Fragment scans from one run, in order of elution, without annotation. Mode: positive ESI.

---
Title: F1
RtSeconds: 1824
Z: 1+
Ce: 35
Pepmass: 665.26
peaks:
  317.10: 72
  319.17: 67
  347.20: 65
  363.15: 81
  493.18: 57
  549.28: 35
  563.28: 100
  603.31: 34
  605.27: 66
  647.28: 91

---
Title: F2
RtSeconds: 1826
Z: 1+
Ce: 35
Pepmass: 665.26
peaks:
  317.12: 71
  319.13: 76
  347.11: 65
  363.10: 87
  493.25: 58
  563.25: 93
  603.30: 33
  605.40: 63
  647.27: 100
  648.33: 35

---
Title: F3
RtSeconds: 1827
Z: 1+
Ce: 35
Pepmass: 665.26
peaks:
  317.10: 67
  319.15: 65
  347.24: 62
  363.07: 83
  493.30: 53
  563.24: 84
  603.30: 35
  605.30: 64
  647.27: 100
  648.39: 34

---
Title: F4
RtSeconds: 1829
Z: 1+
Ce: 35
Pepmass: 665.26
peaks:
  317.11: 60
  319.23: 60
  347.09: 52
  363.14: 73
  493.26: 47
  563.22: 75
  603.35: 34
  605.28: 56
  647.28: 100
  648.37: 32

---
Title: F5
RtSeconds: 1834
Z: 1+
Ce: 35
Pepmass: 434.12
peaks:
  314.14: 13
  338.15: 5
  368.22: 19
  380.21: 6
  398.12: 30
  416.14: 100

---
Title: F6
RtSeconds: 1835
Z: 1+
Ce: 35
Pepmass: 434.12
peaks:
  314.12: 13
  338.10: 6
  368.20: 19
  380.19: 6
  398.13: 30
  416.12: 100

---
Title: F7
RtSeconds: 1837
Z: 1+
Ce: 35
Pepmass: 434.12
peaks:
  314.12: 13
  338.16: 6
  368.13: 20
  380.19: 6
  398.21: 30
  416.14: 100

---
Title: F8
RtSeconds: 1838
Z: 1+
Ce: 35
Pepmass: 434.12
peaks:
  314.11: 12
  338.21: 6
  368.15: 20
  380.19: 6
  398.10: 30
  416.15: 100

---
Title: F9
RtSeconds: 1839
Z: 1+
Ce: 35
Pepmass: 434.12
peaks:
  314.15: 12
  338.18: 6
  368.14: 20
  380.12: 6
  398.13: 29
  416.12: 100

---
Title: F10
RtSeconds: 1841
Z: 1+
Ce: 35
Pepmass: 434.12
peaks:
  314.10: 13
  338.12: 5
  368.16: 19
  380.13: 6
  398.12: 28
  416.13: 100

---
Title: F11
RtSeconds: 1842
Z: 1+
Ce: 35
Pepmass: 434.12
peaks:
  314.12: 13
  338.20: 6
  368.15: 21
  380.14: 5
  398.12: 29
  416.13: 100

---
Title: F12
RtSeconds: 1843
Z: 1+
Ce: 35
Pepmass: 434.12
peaks:
  314.15: 13
  338.15: 6
  368.14: 20
  380.12: 5
  398.14: 27
  416.15: 100

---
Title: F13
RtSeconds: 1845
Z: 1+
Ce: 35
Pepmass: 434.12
peaks:
  314.15: 12
  338.15: 5
  368.14: 20
  380.13: 5
  398.12: 29
  416.13: 100

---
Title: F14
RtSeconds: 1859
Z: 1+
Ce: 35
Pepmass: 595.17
peaks:
  287.11: 100
  449.08: 7

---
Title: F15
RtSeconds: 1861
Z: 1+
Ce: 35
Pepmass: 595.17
peaks:
  287.11: 100
  449.05: 8

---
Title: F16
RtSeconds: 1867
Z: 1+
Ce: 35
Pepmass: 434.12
peaks:
  313.23: 5
  314.12: 19
  338.11: 22
  368.02: 52
  380.09: 15
  398.21: 19
  416.14: 100

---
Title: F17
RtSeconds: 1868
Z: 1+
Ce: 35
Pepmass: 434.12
peaks:
  313.14: 6
  314.15: 20
  338.13: 23
  367.18: 4
  368.09: 47
  380.10: 13
  398.10: 21
  416.18: 100

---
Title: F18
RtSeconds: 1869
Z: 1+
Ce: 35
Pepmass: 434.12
peaks:
  313.14: 5
  314.13: 20
  338.15: 22
  367.38: 5
  368.11: 44
  380.13: 16
  398.07: 21
  416.13: 100

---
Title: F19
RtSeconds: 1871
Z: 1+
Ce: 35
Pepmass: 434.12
peaks:
  313.12: 5
  314.13: 19
  338.14: 22
  368.10: 46
  380.10: 14
  398.08: 19
  416.07: 100

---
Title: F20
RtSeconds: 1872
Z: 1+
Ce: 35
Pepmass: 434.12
peaks:
  313.19: 6
  314.16: 20
  338.15: 22
  368.12: 49
  380.14: 15
  398.13: 21
  416.12: 100

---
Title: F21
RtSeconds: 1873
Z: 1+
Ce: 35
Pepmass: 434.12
peaks:
  313.11: 6
  314.10: 20
  338.20: 21
  367.26: 4
  368.11: 48
  380.19: 16
  398.08: 22
  416.09: 100

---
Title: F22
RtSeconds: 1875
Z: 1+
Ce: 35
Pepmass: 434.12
peaks:
  313.18: 6
  314.15: 21
  338.14: 23
  368.01: 52
  380.10: 16
  398.13: 22
  416.08: 100

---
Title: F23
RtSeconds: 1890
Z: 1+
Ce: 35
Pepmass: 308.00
peaks:
  175.06: 8
  201.98: 29
  208.08: 8
  209.16: 10
  244.03: 89
  245.11: 12
  265.92: 57
  279.98: 100

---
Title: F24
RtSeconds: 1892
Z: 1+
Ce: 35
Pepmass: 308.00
peaks:
  175.08: 9
  202.01: 28
  208.10: 8
  209.10: 10
  244.06: 86
  245.15: 12
  265.97: 51
  280.00: 100

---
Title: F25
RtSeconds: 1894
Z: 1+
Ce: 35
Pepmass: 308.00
peaks:
  174.99: 9
  201.98: 28
  208.13: 7
  209.18: 8
  244.06: 86
  245.14: 13
  265.95: 55
  280.01: 100

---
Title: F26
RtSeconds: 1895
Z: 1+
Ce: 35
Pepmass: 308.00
peaks:
  174.99: 10
  202.01: 28
  208.07: 7
  209.09: 9
  244.03: 92
  245.12: 13
  265.98: 53
  280.00: 100

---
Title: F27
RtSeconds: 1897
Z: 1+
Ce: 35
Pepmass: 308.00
peaks:
  174.99: 8
  201.97: 29
  208.07: 8
  209.10: 9
  244.05: 89
  245.13: 12
  266.00: 54
  280.01: 100

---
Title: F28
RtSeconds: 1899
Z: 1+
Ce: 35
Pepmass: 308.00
peaks:
  174.97: 9
  201.99: 28
  208.07: 7
  209.15: 9
  244.05: 86
  245.11: 12
  266.02: 56
  280.01: 100

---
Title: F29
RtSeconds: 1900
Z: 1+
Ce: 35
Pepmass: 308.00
peaks:
  174.98: 8
  180.05: 4
  201.96: 29
  208.12: 8
  209.10: 8
  244.06: 90
  245.06: 13
  265.92: 54
  279.99: 100

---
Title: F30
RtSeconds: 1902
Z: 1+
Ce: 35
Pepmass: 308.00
peaks:
  175.07: 8
  201.99: 29
  208.10: 7
  209.18: 9
  244.07: 87
  245.08: 12
  265.96: 55
  279.99: 100

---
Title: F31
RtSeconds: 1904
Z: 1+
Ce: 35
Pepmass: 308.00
peaks:
  175.02: 8
  202.02: 28
  208.07: 8
  209.07: 9
  244.06: 87
  245.07: 12
  265.98: 51
  280.01: 100

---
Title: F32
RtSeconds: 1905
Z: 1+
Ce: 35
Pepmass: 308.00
peaks:
  175.02: 8
  201.99: 28
  208.06: 8
  209.14: 9
  244.05: 89
  245.06: 13
  266.00: 53
  280.02: 100

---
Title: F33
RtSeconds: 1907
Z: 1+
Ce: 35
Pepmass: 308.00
peaks:
  175.08: 9
  202.08: 27
  208.07: 7
  209.19: 9
  244.02: 87
  245.04: 12
  265.98: 51
  280.00: 100

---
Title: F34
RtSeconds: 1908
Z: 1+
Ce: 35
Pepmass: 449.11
peaks:
  287.11: 100

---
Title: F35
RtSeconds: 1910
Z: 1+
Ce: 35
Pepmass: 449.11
peaks:
  287.11: 100

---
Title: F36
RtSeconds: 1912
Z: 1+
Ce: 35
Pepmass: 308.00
peaks:
  175.02: 7
  202.03: 28
  208.07: 7
  209.18: 9
  244.05: 92
  245.05: 13
  265.94: 52
  280.02: 100

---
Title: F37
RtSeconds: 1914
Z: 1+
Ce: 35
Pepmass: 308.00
peaks:
  174.99: 8
  202.08: 28
  208.09: 8
  209.16: 9
  244.07: 89
  245.05: 13
  265.95: 54
  280.01: 100

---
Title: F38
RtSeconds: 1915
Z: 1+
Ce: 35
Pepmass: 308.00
peaks:
  175.06: 9
  202.05: 29
  208.08: 8
  209.18: 9
  244.04: 87
  245.12: 14
  265.97: 54
  279.99: 100

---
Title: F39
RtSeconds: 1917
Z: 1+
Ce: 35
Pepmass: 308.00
peaks:
  175.01: 7
  201.99: 27
  208.06: 8
  209.16: 8
  244.06: 92
  245.06: 13
  265.94: 56
  280.09: 100

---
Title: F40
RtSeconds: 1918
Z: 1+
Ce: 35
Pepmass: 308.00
peaks:
  175.01: 9
  202.00: 30
  208.06: 7
  209.11: 10
  244.04: 94
  245.05: 12
  265.94: 52
  280.02: 100

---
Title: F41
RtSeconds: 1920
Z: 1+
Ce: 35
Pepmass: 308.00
peaks:
  175.07: 9
  202.01: 27
  208.07: 9
  209.16: 9
  244.03: 90
  245.05: 12
  265.96: 56
  280.02: 100

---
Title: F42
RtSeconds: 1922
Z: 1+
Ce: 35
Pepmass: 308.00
peaks:
  174.96: 9
  180.03: 4
  202.04: 29
  208.11: 8
  209.14: 9
  244.09: 90
  245.10: 14
  265.93: 53
  280.00: 100

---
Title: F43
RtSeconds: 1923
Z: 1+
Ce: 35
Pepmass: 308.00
peaks:
  174.96: 8
  202.00: 27
  208.10: 7
  209.16: 9
  244.06: 87
  245.13: 13
  266.03: 53
  280.00: 100

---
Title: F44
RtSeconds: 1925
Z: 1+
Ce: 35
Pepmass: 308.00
peaks:
  175.06: 10
  202.04: 30
  208.07: 9
  209.08: 10
  244.07: 93
  245.07: 12
  265.98: 55
  280.02: 100

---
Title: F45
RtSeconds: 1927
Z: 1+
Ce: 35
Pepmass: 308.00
peaks:
  174.97: 9
  201.97: 29
  208.10: 7
  209.18: 8
  244.05: 90
  245.08: 12
  265.95: 54
  280.00: 100

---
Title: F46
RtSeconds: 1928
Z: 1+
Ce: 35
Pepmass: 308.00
peaks:
  175.02: 8
  201.99: 28
  208.07: 7
  209.10: 8
  244.03: 89
  245.03: 11
  265.97: 53
  280.02: 100

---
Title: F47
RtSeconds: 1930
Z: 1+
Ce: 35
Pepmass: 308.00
peaks:
  175.08: 9
  202.03: 30
  208.12: 8
  209.09: 10
  244.07: 90
  245.15: 12
  265.93: 53
  280.00: 100

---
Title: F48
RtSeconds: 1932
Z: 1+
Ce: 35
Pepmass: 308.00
peaks:
  175.05: 8
  202.07: 29
  208.09: 7
  209.21: 9
  244.07: 90
  245.14: 12
  265.94: 51
  280.01: 100

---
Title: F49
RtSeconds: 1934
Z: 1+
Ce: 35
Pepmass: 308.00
peaks:
  174.95: 8
  201.97: 27
  208.11: 8
  209.17: 10
  244.05: 85
  245.06: 11
  266.02: 54
  280.01: 100

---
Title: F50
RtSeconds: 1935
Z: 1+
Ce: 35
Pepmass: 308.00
peaks:
  175.01: 9
  202.09: 29
  208.10: 6
  209.10: 10
  244.06: 89
  245.05: 13
  265.97: 54
  280.03: 100

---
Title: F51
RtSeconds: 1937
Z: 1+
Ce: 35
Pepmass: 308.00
peaks:
  174.94: 10
  201.98: 29
  208.08: 8
  209.09: 10
  244.08: 94
  245.06: 12
  265.92: 54
  280.00: 100

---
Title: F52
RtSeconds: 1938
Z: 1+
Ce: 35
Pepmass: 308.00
peaks:
  175.03: 8
  202.06: 27
  208.08: 7
  209.16: 9
  244.06: 90
  245.05: 12
  265.97: 54
  280.02: 100

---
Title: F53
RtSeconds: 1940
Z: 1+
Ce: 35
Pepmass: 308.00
peaks:
  175.00: 8
  201.96: 28
  208.10: 8
  209.09: 9
  244.06: 87
  245.06: 12
  265.95: 53
  279.99: 100

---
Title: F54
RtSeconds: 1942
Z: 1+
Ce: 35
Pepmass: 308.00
peaks:
  174.96: 9
  202.11: 27
  208.08: 7
  209.12: 8
  244.05: 90
  245.12: 13
  265.97: 55
  279.98: 100

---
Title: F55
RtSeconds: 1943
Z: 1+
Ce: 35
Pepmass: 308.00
peaks:
  174.99: 9
  202.02: 28
  208.10: 8
  209.16: 9
  244.06: 90
  245.07: 12
  265.96: 51
  279.99: 100

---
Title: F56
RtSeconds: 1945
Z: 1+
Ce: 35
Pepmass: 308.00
peaks:
  175.03: 8
  201.98: 30
  208.08: 8
  209.09: 10
  244.05: 90
  245.02: 12
  265.94: 52
  280.00: 100

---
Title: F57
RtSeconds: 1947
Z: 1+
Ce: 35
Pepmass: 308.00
peaks:
  174.94: 8
  202.06: 27
  208.07: 7
  209.15: 10
  244.06: 88
  245.07: 13
  265.92: 52
  279.99: 100

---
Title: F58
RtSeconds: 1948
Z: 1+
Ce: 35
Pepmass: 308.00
peaks:
  175.06: 9
  201.98: 27
  208.11: 8
  209.07: 9
  244.08: 92
  245.09: 13
  265.94: 53
  280.01: 100

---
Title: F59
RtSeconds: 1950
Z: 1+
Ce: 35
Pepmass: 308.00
peaks:
  175.04: 9
  201.99: 29
  208.10: 8
  209.07: 9
  244.04: 89
  245.12: 12
  265.97: 54
  280.06: 100

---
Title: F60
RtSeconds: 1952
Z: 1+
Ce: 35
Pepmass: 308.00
peaks:
  175.09: 7
  202.01: 30
  208.08: 7
  209.12: 9
  244.05: 87
  245.06: 12
  265.97: 53
  280.02: 100

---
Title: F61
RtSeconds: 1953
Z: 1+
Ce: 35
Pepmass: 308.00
peaks:
  175.09: 8
  202.00: 28
  208.07: 8
  209.10: 9
  244.04: 90
  245.13: 13
  265.96: 50
  280.02: 100

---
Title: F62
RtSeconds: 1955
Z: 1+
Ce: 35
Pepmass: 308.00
peaks:
  175.03: 9
  201.98: 27
  208.09: 6
  209.18: 9
  244.05: 84
  245.05: 12
  265.93: 53
  279.99: 100

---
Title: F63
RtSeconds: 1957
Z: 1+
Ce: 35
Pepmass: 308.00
peaks:
  175.01: 9
  202.09: 28
  208.07: 7
  209.10: 9
  244.04: 88
  245.03: 11
  265.95: 53
  280.01: 100

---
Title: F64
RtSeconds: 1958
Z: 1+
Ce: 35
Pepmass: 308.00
peaks:
  175.06: 9
  202.01: 27
  208.11: 6
  209.15: 9
  244.04: 84
  245.06: 13
  266.02: 54
  280.02: 100

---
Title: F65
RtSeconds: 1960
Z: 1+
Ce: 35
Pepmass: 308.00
peaks:
  175.03: 8
  202.01: 29
  208.07: 8
  209.18: 8
  244.06: 88
  245.07: 13
  265.97: 52
  280.02: 100

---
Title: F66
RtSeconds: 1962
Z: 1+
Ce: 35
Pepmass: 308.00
peaks:
  174.97: 9
  201.99: 29
  208.07: 8
  209.13: 10
  244.06: 92
  245.12: 12
  265.93: 53
  279.99: 100

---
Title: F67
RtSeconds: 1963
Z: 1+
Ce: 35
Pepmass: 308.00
peaks:
  175.05: 9
  202.00: 30
  208.09: 8
  209.10: 10
  244.05: 90
  245.14: 12
  265.95: 55
  280.01: 100

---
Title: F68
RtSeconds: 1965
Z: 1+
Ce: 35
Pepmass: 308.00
peaks:
  174.99: 8
  202.02: 28
  208.08: 7
  209.18: 7
  244.06: 88
  245.13: 12
  265.94: 50
  280.00: 100

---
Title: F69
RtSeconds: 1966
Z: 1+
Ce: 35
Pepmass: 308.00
peaks:
  174.98: 9
  202.00: 30
  208.11: 6
  209.13: 9
  244.04: 90
  245.07: 12
  265.97: 57
  279.97: 100

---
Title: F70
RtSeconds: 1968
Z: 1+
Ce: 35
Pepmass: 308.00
peaks:
  174.97: 9
  202.00: 27
  208.09: 7
  209.15: 9
  244.07: 88
  245.08: 11
  265.94: 51
  280.03: 100

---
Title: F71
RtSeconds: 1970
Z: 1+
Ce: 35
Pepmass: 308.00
peaks:
  174.96: 9
  201.97: 29
  208.11: 8
  209.10: 9
  244.07: 90
  245.05: 14
  265.94: 53
  280.01: 100

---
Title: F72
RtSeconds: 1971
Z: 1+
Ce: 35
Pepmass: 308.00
peaks:
  174.99: 9
  202.07: 29
  208.08: 6
  209.11: 9
  244.04: 89
  245.12: 11
  265.93: 53
  279.99: 100

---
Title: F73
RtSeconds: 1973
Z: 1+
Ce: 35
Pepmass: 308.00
peaks:
  175.01: 9
  202.00: 28
  208.09: 6
  209.10: 9
  244.07: 87
  245.05: 13
  265.95: 53
  280.02: 100

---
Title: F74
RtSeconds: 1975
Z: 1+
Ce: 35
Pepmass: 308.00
peaks:
  175.09: 9
  201.98: 29
  208.11: 8
  209.11: 8
  244.05: 92
  245.05: 12
  265.94: 51
  280.01: 100

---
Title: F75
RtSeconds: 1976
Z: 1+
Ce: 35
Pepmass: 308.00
peaks:
  174.95: 9
  201.98: 29
  208.10: 7
  209.10: 10
  244.05: 90
  245.07: 11
  265.95: 54
  280.02: 100

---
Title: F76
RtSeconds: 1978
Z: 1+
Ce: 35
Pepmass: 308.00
peaks:
  175.08: 9
  202.00: 29
  208.07: 7
  209.09: 9
  244.05: 88
  245.06: 14
  265.97: 53
  279.99: 100

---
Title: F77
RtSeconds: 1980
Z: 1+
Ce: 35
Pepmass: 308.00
peaks:
  175.02: 9
  201.97: 29
  208.12: 8
  209.10: 8
  244.04: 89
  245.14: 12
  266.02: 56
  279.97: 100

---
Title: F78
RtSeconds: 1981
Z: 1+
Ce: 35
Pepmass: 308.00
peaks:
  174.98: 9
  202.06: 31
  208.14: 8
  209.18: 9
  244.06: 89
  245.06: 12
  265.96: 55
  280.03: 100

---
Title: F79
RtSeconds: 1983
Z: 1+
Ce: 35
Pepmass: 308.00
peaks:
  174.96: 10
  202.00: 29
  208.08: 7
  209.08: 9
  244.07: 84
  245.07: 13
  265.93: 53
  280.02: 100

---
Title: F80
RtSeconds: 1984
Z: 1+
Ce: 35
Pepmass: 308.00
peaks:
  174.95: 9
  202.09: 30
  208.10: 9
  209.17: 9
  244.05: 90
  245.07: 13
  266.02: 53
  279.99: 100

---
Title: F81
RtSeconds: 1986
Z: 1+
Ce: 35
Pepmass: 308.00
peaks:
  175.02: 9
  202.08: 27
  208.08: 8
  209.11: 9
  244.06: 89
  245.06: 12
  265.96: 52
  279.99: 100

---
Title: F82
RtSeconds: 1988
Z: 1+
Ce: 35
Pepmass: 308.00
peaks:
  175.02: 8
  201.98: 28
  208.05: 7
  209.11: 9
  244.04: 87
  245.10: 12
  266.01: 51
  279.99: 100

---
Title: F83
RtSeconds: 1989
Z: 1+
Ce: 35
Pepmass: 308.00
peaks:
  175.00: 9
  180.09: 4
  201.98: 26
  208.08: 7
  209.16: 9
  244.07: 86
  245.13: 12
  266.01: 52
  279.98: 100

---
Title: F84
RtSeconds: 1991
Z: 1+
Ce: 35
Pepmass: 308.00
peaks:
  174.97: 9
  201.98: 30
  208.10: 7
  209.11: 9
  244.09: 87
  245.16: 13
  265.92: 55
  279.98: 100

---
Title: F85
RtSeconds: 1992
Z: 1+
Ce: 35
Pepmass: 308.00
peaks:
  175.00: 10
  202.02: 28
  208.08: 8
  209.13: 10
  244.04: 89
  245.06: 13
  265.94: 53
  279.99: 100

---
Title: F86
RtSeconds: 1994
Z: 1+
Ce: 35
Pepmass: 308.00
peaks:
  175.00: 8
  201.99: 29
  208.13: 8
  209.12: 9
  244.05: 88
  245.15: 12
  265.96: 52
  280.01: 100

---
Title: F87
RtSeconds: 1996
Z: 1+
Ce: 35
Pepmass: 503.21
peaks:
  184.05: 83
  201.05: 66
  259.17: 36
  331.18: 48
  387.17: 38
  401.16: 57
  443.28: 100
  457.23: 30
  485.21: 75
  486.22: 38

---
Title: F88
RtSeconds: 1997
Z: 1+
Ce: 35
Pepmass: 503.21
peaks:
  184.09: 78
  201.02: 68
  259.07: 38
  331.18: 50
  387.18: 43
  401.22: 52
  443.26: 100
  457.23: 30
  485.24: 78
  486.22: 37

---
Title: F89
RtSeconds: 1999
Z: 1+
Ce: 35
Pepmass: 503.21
peaks:
  184.03: 87
  201.00: 72
  259.17: 37
  331.21: 57
  387.24: 44
  401.17: 50
  443.27: 100
  457.26: 34
  485.24: 84
  486.22: 41

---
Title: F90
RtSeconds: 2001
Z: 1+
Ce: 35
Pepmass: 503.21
peaks:
  184.05: 85
  201.11: 74
  259.20: 44
  331.21: 55
  387.19: 43
  401.19: 55
  443.34: 100
  457.27: 31
  485.22: 92
  486.30: 38

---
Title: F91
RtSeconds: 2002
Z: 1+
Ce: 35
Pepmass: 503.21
peaks:
  184.04: 74
  201.06: 70
  259.09: 42
  331.10: 46
  387.20: 47
  401.22: 54
  443.17: 100
  457.24: 34
  485.25: 95
  486.21: 44

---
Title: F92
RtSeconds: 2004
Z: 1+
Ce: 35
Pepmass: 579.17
peaks:
  271.08: 100
  433.06: 8

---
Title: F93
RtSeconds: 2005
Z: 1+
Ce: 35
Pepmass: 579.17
peaks:
  271.10: 100
  433.13: 9

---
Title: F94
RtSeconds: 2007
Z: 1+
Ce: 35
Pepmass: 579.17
peaks:
  271.08: 100
  433.02: 8

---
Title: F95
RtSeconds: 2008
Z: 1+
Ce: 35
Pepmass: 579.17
peaks:
  271.10: 100
  433.06: 8

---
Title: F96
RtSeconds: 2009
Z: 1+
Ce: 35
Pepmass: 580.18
peaks:
  271.16: 100
  272.13: 84
  433.13: 7
  434.07: 10

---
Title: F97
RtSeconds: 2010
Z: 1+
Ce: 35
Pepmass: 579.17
peaks:
  271.11: 100
  433.04: 8

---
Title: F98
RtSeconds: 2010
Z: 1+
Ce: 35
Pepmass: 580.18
peaks:
  271.14: 100
  272.12: 100
  433.10: 5
  434.15: 12

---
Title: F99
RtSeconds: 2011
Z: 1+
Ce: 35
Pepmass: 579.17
peaks:
  271.09: 100
  433.17: 9

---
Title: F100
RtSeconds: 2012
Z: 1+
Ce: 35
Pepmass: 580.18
peaks:
  271.10: 100
  272.07: 96
  433.08: 6
  434.07: 11

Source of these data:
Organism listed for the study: Jatropha curcas
Mass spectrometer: LTQ-FT (Thermo Fisher Scientific)
Sample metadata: tissue: leaf; organism: Jatropha curcas; isolate: KDRI2022_MSR1_SSP003
Title: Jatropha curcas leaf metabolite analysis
